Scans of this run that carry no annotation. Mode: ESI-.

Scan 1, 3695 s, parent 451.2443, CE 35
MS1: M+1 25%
low abundance, ≤ 5 %: 242.124; 376.338 | less abundant, 5–30 %: 145.035; 223.125; 241.176; 281.147; 282.240; 375.341; 435.288 | abundant, > 30 %: 299.177; 300.140; 433.250; 434.249

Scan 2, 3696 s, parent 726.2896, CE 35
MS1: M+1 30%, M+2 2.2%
low abundance, ≤ 5 %: 255.050; 359.380; 376.077; 408.173; 564.343 | less abundant, 5–30 %: 272.169; 288.104; 377.128; 378.236; 379.150; 380.266; 450.118; 451.337; 565.210; 566.355; 637.317; 710.332 | abundant, > 30 %: 306.080; 307.089; 308.177; 468.196; 469.171; 470.159

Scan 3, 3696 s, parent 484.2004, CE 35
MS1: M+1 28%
less abundant, 5–30 %: 355.203; 413.309; 445.250; 447.942; 466.345; 467.488; 475.366 | abundant, > 30 %: 440.228

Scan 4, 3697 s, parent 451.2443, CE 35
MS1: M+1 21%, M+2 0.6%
low abundance, ≤ 5 %: 282.199 | less abundant, 5–30 %: 145.066; 223.141; 241.197; 281.242; 300.184; 375.316; 434.261 | abundant, > 30 %: 299.182; 433.276

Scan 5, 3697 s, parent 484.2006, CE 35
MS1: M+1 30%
low abundance, ≤ 5 %: 311.244; 376.740; 430.963; 469.332 | less abundant, 5–30 %: 355.245 | abundant, > 30 %: 440.205

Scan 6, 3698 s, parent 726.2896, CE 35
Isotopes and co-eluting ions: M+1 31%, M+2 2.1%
low abundance, ≤ 5 %: 255.185; 288.143 | less abundant, 5–30 %: 254.181; 272.195; 308.167; 378.182; 379.182; 380.091; 450.268; 451.274; 565.199; 566.241; 637.319 | abundant, > 30 %: 306.174; 307.108; 468.180; 469.157; 470.253

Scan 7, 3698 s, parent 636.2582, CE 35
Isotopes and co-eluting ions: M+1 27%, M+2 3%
low abundance, ≤ 5 %: 306.026; 594.439 | less abundant, 5–30 %: 317.195; 344.176; 345.254; 362.170 | abundant, > 30 %: 378.138; 379.126; 380.147

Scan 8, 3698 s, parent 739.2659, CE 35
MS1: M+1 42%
low abundance, ≤ 5 %: 306.191; 351.311; 359.228; 395.243 | less abundant, 5–30 %: 231.078; 291.190; 307.245; 325.369; 369.213; 405.158; 413.159; 414.270; 429.231; 479.228; 481.334; 563.361; 610.333; 621.386; 659.210; 661.343; 677.343; 679.256; 687.212; 695.341; 703.218 | abundant, > 30 %: 403.173; 447.181; 705.338; 721.207

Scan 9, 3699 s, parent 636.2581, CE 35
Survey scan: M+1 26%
low abundance, ≤ 5 %: 345.118; 361.245; 362.255 | less abundant, 5–30 %: 306.112; 317.266; 344.145; 620.259 | abundant, > 30 %: 378.198; 379.169; 380.239

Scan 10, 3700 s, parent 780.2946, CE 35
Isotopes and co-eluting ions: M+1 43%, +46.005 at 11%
low abundance, ≤ 5 %: 399.240 | less abundant, 5–30 %: 254.175; 323.257; 383.043; 417.198; 426.419; 432.185; 442.229; 452.316; 460.333; 470.203; 522.215; 564.194; 651.347; 689.859; 728.373; 736.479; 744.175; 746.283 | abundant, > 30 %: 486.291; 504.311; 762.289

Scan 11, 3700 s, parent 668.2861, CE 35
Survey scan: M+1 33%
less abundant, 5–30 %: 232.096; 358.284; 376.197; 392.235; 650.424 | abundant, > 30 %: 410.186

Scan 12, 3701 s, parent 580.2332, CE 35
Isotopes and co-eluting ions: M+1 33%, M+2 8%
low abundance, ≤ 5 %: 270.938; 425.788; 433.501; 456.227 | less abundant, 5–30 %: 189.179; 210.078; 212.181; 219.206; 221.824; 254.313; 263.204; 271.938; 286.279; 306.310; 307.343; 322.341; 331.248; 374.456; 384.235; 386.131; 391.288; 406.345; 484.288; 492.679; 502.372; 508.129; 549.382; 550.557; 561.247 | abundant, > 30 %: 304.366; 457.245; 518.170; 536.195; 558.929; 562.273; 563.298

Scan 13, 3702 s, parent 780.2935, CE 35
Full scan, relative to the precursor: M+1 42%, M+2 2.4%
low abundance, ≤ 5 %: 408.234; 424.228; 426.161; 434.279; 582.276; 617.247; 728.483 | less abundant, 5–30 %: 254.198; 383.166; 417.253; 442.247; 452.278; 460.090; 470.319; 564.244; 651.441 | abundant, > 30 %: 486.249; 504.233; 762.268

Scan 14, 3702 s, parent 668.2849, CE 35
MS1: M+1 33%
less abundant, 5–30 %: 232.207; 358.294; 376.130; 392.263 | abundant, > 30 %: 410.205

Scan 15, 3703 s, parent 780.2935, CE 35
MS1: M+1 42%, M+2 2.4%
low abundance, ≤ 5 %: 279.030; 341.319; 342.149; 378.371; 383.253; 564.635; 728.439; 745.354; 746.500; 747.451 | less abundant, 5–30 %: 254.091; 417.252; 442.157; 443.214; 452.174; 453.372; 460.263; 470.204; 471.371; 487.318; 505.188; 618.323; 651.391; 652.339 | abundant, > 30 %: 486.238; 504.180; 762.306; 763.365

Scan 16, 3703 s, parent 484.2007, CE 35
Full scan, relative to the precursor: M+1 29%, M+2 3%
low abundance, ≤ 5 %: 297.174; 405.048; 413.432 | less abundant, 5–30 %: 337.665; 355.722; 382.917; 389.155; 395.279; 439.409; 449.349; 451.229; 467.268; 468.572 | abundant, > 30 %: 440.197; 441.239

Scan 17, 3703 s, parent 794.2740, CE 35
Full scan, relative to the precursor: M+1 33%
low abundance, ≤ 5 %: 373.055; 452.172; 570.707; 614.651 | less abundant, 5–30 %: 323.218; 484.185; 502.320; 504.244; 569.710; 613.422; 665.033; 673.472 | abundant, > 30 %: 631.503; 632.660; 776.426

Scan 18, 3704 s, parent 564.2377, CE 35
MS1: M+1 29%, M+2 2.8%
less abundant, 5–30 %: 254.032; 269.113; 270.107; 272.217; 288.079 | abundant, > 30 %: 306.173

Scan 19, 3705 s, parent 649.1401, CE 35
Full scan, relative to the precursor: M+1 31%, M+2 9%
low abundance, ≤ 5 %: 589.368 | less abundant, 5–30 %: 254.078; 272.016; 326.170; 328.187; 567.190; 602.416; 631.573 | abundant, > 30 %: 605.234

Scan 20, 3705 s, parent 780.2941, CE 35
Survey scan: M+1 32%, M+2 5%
low abundance, ≤ 5 %: 323.129; 383.349; 418.269; 426.365; 470.206; 737.318 | less abundant, 5–30 %: 254.078; 384.166; 417.208; 442.236; 443.340; 452.227; 453.352; 460.211; 468.467; 487.246; 505.192; 564.121; 565.135; 617.368; 651.424; 652.352; 728.437; 729.391; 744.771; 746.458; 747.397 | abundant, > 30 %: 486.215; 504.235; 762.266; 763.424

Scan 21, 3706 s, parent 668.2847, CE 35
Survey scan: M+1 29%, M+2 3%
low abundance, ≤ 5 %: 340.188; 359.189 | less abundant, 5–30 %: 232.088; 358.242; 376.393; 392.298 | abundant, > 30 %: 410.199; 411.209

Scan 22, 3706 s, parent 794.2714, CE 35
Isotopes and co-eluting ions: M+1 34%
low abundance, ≤ 5 %: 252.240; 373.375 | less abundant, 5–30 %: 323.208; 452.175; 458.216; 470.043; 484.159; 486.284; 502.307; 536.323; 569.548; 578.215; 613.363; 614.479; 665.288; 732.395; 750.292; 775.811 | abundant, > 30 %: 631.478; 632.546; 776.429

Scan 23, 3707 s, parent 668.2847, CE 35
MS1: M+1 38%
low abundance, ≤ 5 %: 625.477 | less abundant, 5–30 %: 232.151; 358.148; 376.366; 377.180; 392.250; 651.416 | abundant, > 30 %: 410.204; 411.157

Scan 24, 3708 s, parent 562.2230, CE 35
low abundance, ≤ 5 %: 268.198; 486.417; 488.707 | less abundant, 5–30 %: 210.116; 225.021; 254.248; 272.104; 275.323; 413.375; 417.334; 431.199; 440.347; 444.394; 446.859; 484.421; 502.289; 510.373; 543.397; 544.185 | abundant, > 30 %: 269.205; 518.303

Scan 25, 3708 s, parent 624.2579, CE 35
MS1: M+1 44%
low abundance, ≤ 5 %: 606.331 | less abundant, 5–30 %: 254.089; 272.091; 562.513 | abundant, > 30 %: 306.077; 317.268

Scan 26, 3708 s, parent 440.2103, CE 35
low abundance, ≤ 5 %: 147.877; 274.763; 324.316; 335.313; 421.152; 423.039; 424.378 | less abundant, 5–30 %: 157.040; 193.099; 195.165; 197.071; 208.856; 230.111; 235.245; 237.237; 249.293; 271.088; 277.238; 284.983; 343.962; 362.434; 363.303; 366.357; 393.908; 395.094; 396.254; 399.038; 402.027; 421.967 | abundant, > 30 %: 219.195; 253.179; 259.298; 293.238; 311.203

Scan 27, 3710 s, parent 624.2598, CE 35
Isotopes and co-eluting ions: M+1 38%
low abundance, ≤ 5 %: 606.554 | less abundant, 5–30 %: 254.065; 272.246; 562.302; 605.752 | abundant, > 30 %: 306.084; 317.294

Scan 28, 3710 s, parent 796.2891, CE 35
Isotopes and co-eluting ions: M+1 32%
low abundance, ≤ 5 %: 341.228; 383.236; 538.365; 760.103 | less abundant, 5–30 %: 378.230; 408.236; 417.142; 442.088; 452.405; 468.278; 470.476; 546.264; 598.195; 633.539; 667.357; 734.374; 744.320; 752.124; 762.360; 777.397 | abundant, > 30 %: 486.249; 504.253; 778.337

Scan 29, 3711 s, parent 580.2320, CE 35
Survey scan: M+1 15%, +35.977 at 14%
low abundance, ≤ 5 %: 416.314; 484.457; 500.116; 573.435 | less abundant, 5–30 %: 253.988; 272.159; 304.192; 306.214; 307.244; 451.490; 518.268; 562.436 | abundant, > 30 %: 536.229

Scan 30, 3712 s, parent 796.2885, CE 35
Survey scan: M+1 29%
low abundance, ≤ 5 %: 378.267; 470.234; 752.304 | less abundant, 5–30 %: 417.318; 442.309; 452.263; 468.188; 546.203; 633.395; 667.401; 734.522; 744.297; 762.380 | abundant, > 30 %: 486.198; 504.310; 778.266

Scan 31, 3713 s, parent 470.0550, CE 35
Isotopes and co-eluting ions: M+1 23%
abundant, > 30 %: 426.164

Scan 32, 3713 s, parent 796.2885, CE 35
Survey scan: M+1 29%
low abundance, ≤ 5 %: 375.204; 468.246; 634.450; 734.361; 760.366 | less abundant, 5–30 %: 254.136; 383.262; 408.329; 417.217; 442.217; 452.155; 460.350; 470.296; 487.332; 505.365; 546.111; 633.317; 667.310; 668.354; 744.282; 745.335; 762.402; 763.369 | abundant, > 30 %: 486.260; 504.231; 778.305; 779.359

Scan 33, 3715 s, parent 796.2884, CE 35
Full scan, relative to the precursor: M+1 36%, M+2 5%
low abundance, ≤ 5 %: 323.184; 426.223; 460.359; 760.310 | less abundant, 5–30 %: 254.013; 383.272; 417.220; 442.248; 452.214; 468.245; 470.346; 487.367; 505.331; 546.202; 633.307; 667.307; 668.383; 744.371; 745.344; 762.336; 763.439 | abundant, > 30 %: 486.227; 504.268; 778.324; 779.329

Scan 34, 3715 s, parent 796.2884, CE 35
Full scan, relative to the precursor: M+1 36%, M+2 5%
low abundance, ≤ 5 %: 390.167; 452.118; 547.374; 736.113 | less abundant, 5–30 %: 254.131; 323.218; 375.228; 383.282; 417.316; 418.311; 442.300; 443.249; 453.240; 460.163; 470.142; 471.278; 488.319; 633.152; 634.384; 668.319; 669.366; 744.383; 745.353; 746.402; 762.723; 763.391; 764.375 | abundant, > 30 %: 486.249; 487.187; 504.247; 505.301; 506.339; 779.297; 780.444

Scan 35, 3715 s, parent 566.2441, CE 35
low abundance, ≤ 5 %: 255.058; 256.260 | less abundant, 5–30 %: 254.060; 272.152; 273.206; 274.314; 290.149; 548.284 | abundant, > 30 %: 306.075; 307.097; 308.225

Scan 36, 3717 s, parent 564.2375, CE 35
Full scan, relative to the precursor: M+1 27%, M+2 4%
low abundance, ≤ 5 %: 521.354 | less abundant, 5–30 %: 254.108; 272.117; 273.167; 288.145 | abundant, > 30 %: 306.092; 307.174

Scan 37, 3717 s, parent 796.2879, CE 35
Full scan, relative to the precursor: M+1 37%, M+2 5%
low abundance, ≤ 5 %: 408.256; 427.329; 633.660; 744.350; 761.411 | less abundant, 5–30 %: 254.102; 323.296; 383.244; 417.282; 418.230; 426.198; 442.249; 443.247; 452.291; 469.250; 470.159; 471.327; 488.358; 634.416; 635.316; 667.304; 668.306; 669.402; 735.529; 745.466; 746.313; 762.362; 763.396; 764.453 | abundant, > 30 %: 486.255; 487.252; 504.262; 505.243; 506.298; 779.304; 780.423

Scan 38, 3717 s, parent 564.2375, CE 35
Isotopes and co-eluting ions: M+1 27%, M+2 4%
low abundance, ≤ 5 %: 255.123; 290.127 | less abundant, 5–30 %: 254.098; 272.247; 548.349 | abundant, > 30 %: 306.105; 307.117; 308.188

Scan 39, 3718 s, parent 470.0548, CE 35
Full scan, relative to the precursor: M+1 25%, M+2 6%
abundant, > 30 %: 426.144

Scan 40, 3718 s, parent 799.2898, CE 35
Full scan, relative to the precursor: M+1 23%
low abundance, ≤ 5 %: 390.104; 417.321; 443.210; 736.364; 745.255 | less abundant, 5–30 %: 254.221; 383.272; 418.223; 419.238; 444.219; 452.178; 453.289; 470.379; 486.247; 487.259; 488.315; 489.348; 507.223; 547.964; 633.445; 635.496; 669.339; 670.390; 746.310; 747.383; 762.291; 763.300; 764.358; 765.449 | abundant, > 30 %: 504.220; 505.249; 506.262; 780.311; 781.352

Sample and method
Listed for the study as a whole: Petroselinum crispum, blank sample
Mass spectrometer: LTQ-FT (Thermo Fisher Scientific)
Run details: treatment: cultivation shelf grown; tissue: root; cultivar: Paramount
Dataset: LC-MS analysis of parsley
